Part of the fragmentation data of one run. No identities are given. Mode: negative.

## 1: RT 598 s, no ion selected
564.5385;100 646.7475;94 550.4779;51 565.4188;41 551.6588;27 620.5833;27 635.5006;22 634.1827;15 649.8333;10 651.7872;8 619.6667;6 660.4921;4

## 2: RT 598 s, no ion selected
562.4185;100 564.4726;94 550.5807;30 648.6667;20 565.5485;18 566.5833;12 646.8333;8 552.7500;4

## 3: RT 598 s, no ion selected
564.4973;100 550.4366;39 569.1667;27 557.5003;11 657.4171;8 620.8333;7 658.8333;6 565.1667;6 556.3333;6 613.3333;5 565.7500;3

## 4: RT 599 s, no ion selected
564.4973;100 550.5335;43 566.3350;29 565.3153;28 567.4193;21 614.2500;8 551.5000;5 593.4187;5 552.7161;4 537.5524;2

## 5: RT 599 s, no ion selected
564.3689;100 550.6053;30 646.5772;29 566.5000;13 565.5833;11 559.4167;10 589.0853;9 551.3333;8 661.6728;7 593.4167;5 648.7500;5 568.6667;4 579.2500;2

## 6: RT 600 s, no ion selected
564.3574;100 550.5202;54 551.6319;22 647.3351;16 646.6077;14 594.6712;12 565.6459;9 552.2500;7 662.5000;5

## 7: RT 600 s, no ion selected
564.4247;100 565.5788;37 550.6940;34 581.5843;8 551.4850;5

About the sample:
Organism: Mus musculus
Acquired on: TSQ Altis
Preparation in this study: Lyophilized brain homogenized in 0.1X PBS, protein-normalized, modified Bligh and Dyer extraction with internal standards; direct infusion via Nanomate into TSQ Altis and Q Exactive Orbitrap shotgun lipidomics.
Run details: treatment: PLX5622 diet (microglial depletion); material: cerebrum (brain); chromatography: None (Direct infusion); sample source: Cerebrum
Data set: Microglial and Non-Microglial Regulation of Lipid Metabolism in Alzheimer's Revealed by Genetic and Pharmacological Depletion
